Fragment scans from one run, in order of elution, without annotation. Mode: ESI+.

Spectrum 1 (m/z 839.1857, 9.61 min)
strong (>30%): 173.155 115.112 233.172 117.093 174.155 175.133 830.139 232.204 231.195 247.204
medium (5-30%): 302.215 696.504 195.152 834.303 102.099 115.077 159.147 226.954 429.284 243.952 349.850 437.337 698.476 234.177 307.268 485.306 719.974 835.295

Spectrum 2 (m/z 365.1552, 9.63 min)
strong (>30%): 129.987 187.115 112.085 243.103 236.134 301.148 349.195

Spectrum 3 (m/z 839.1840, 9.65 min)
strong (>30%): 173.152 117.090 231.197 233.175
medium (5-30%): 175.135 115.112 283.266 289.230 543.388 137.106 270.210 243.175 369.256 108.091 342.230 837.270 124.994 157.119 252.136 159.138 191.159 284.814 351.274 362.900 626.981 118.098 833.583

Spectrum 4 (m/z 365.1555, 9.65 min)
strong (>30%): 137.095 162.901 243.104 244.100 349.253

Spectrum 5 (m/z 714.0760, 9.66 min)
strong (>30%): 173.153 233.177 269.720 298.744 115.111 117.091 328.265
medium (5-30%): 289.233 272.699 231.196 453.363 405.318 249.205 327.762 159.134 349.257 523.388 116.115 307.749 622.033 247.191 283.270 308.258 356.779 357.279 366.135 472.861 569.913

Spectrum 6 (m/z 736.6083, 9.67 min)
strong (>30%): 733.523 734.023 733.025 734.517 173.153 728.052 735.014
medium (5-30%): 283.276 337.145 359.950 157.119 679.440 733.908 117.091 667.943 728.110 524.367 293.704 357.236 725.017 286.804 311.288 356.770 394.221 116.116 407.279

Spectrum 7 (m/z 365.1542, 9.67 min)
strong (>30%): 158.964 243.117 151.093 308.891 195.127 129.987 356.019

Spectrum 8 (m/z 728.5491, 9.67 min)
strong (>30%): 725.533 725.031 726.035
medium (5-30%): 726.536 727.037 173.152
weak (<5%): 115.111 717.021 214.156 369.257 724.562

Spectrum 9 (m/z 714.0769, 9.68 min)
strong (>30%): 173.154 269.722 115.112 299.241 233.176 174.157 298.740
medium (5-30%): 272.198 231.195 289.238 405.327 117.090 291.214 243.178 327.762 175.133 463.361 347.277 414.826 307.245 394.803 234.173 217.179 385.802 543.379 348.272 249.207 415.326

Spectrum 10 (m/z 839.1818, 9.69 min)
strong (>30%): 173.153 117.090 231.195 115.112 233.175
medium (5-30%): 830.123 830.586 175.133 289.239 445.309 174.155 283.269 369.255 405.320 116.116 831.904 407.300 185.137 350.255 638.510 118.093

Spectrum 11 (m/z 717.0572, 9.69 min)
strong (>30%): 714.040 714.540 173.154
medium (5-30%): 298.737 715.046 231.196 715.546 117.090 115.111 327.761 175.132 174.157 233.173 270.223 385.797 289.234 214.154 328.263 406.325 243.172 330.240 269.719 299.240 414.837 272.198 356.779 291.218 118.092

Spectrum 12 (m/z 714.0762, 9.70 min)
strong (>30%): 173.153 231.195 117.091 298.740 269.720 233.172
medium (5-30%): 327.763 115.111 174.157 175.133 289.238 386.306 232.196 356.785 291.222 443.848 365.294 328.265 272.188 347.278 214.157 385.806 330.232 656.497 177.148 405.319 270.221 299.240

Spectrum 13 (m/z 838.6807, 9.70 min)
strong (>30%): 173.154 231.197 115.112 233.171 117.090 175.132
medium (5-30%): 291.217 728.005 159.137 728.540 563.387 830.132 289.241 174.150 729.018 829.028 99.084 348.293 116.114 234.178 426.319 347.281 356.784 795.544 822.270

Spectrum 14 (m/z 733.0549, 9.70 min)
strong (>30%): 729.012 729.509 730.008 115.111 173.155 117.093
medium (5-30%): 728.049 730.455 233.174 710.541 728.542 133.090 730.529 149.132 337.101 141.123 405.852 175.143 361.862 446.259 527.851 727.526 728.932 281.189

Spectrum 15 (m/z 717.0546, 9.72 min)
strong (>30%): 714.036 714.542 173.153 715.042 231.194 233.174
medium (5-30%): 298.740 115.111 117.091 269.720 715.546 301.217 175.133 174.155 289.237 291.217 299.241 356.784 272.199 405.321 330.244 232.198 388.783 159.141 327.760 299.740 243.176 415.335

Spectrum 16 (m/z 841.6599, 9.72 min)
strong (>30%): 839.140 838.637 839.640
medium (5-30%): 840.140 173.153 115.110 117.091 231.195 728.006 233.171 831.121 727.512 232.201
weak (<5%): 429.278 157.124 728.521 289.237 175.133 833.102 115.076 503.345 118.089 233.207 743.604 839.870 176.134 185.134 538.430

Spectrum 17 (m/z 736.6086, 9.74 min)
strong (>30%): 733.518 733.016 734.024 115.112 117.090 173.152 734.520
medium (5-30%): 231.194 735.015 157.121 725.011 728.064 174.152 728.544 233.176 724.503 732.929 335.933 701.833 234.179 347.281 379.800

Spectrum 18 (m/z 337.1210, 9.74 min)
strong (>30%): 335.219 335.183 296.223 226.949 264.201

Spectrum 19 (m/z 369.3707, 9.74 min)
strong (>30%): 367.142 282.988 284.828 133.103 284.804 135.113 188.153 203.183 238.056 255.217 149.131 243.196 313.287 258.224 326.242 105.067 142.940 163.144 177.159 217.194 219.206 161.132

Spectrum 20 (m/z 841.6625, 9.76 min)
strong (>30%): 839.137 838.637 839.638 840.140
medium (5-30%): 173.155 231.196 117.089 289.239 291.214 175.135 728.013 727.503 232.201
weak (<5%): 185.132 115.112 283.265 728.997 176.136 487.317 233.172 791.552 357.280 832.585 838.737 833.595

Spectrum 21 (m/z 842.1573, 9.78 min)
strong (>30%): 839.136 839.641 838.634 840.141
medium (5-30%): 173.152 115.110 231.194 117.092 840.634 174.156 175.133 838.560 830.617 233.171 728.014 728.520
weak (<5%): 831.616 427.296 371.230 839.754 145.125 298.737 543.389 727.519 839.956 833.581 214.161 761.529

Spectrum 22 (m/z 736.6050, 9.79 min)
strong (>30%): 733.517 734.020 733.017 734.515 173.154
medium (5-30%): 115.113 735.023 117.092 251.155 399.814 728.047 728.559 231.195 714.548 732.107 724.994 255.232 222.144 289.237 712.147 734.786 396.260 669.450 175.134

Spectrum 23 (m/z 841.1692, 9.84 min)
strong (>30%): 839.140 838.640 839.637
medium (5-30%): 173.153 175.131 231.194 233.176 115.112 117.089 289.236 837.419
weak (<5%): 427.309 429.278 838.936 115.075 283.265 702.873 99.082 291.220 830.626 287.189 134.115 837.787 243.944 498.401 215.169 830.105 836.948

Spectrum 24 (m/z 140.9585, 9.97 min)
strong (>30%): 97.968
medium (5-30%): 116.971 112.086 113.962 96.972 126.970 108.960 125.963 112.971 118.868 98.966 124.981 121.039 127.971 98.853 118.942 128.937 128.971 100.928

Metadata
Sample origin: Homo sapiens
Acquired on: maXis
Sample: material: skin swab
Dataset: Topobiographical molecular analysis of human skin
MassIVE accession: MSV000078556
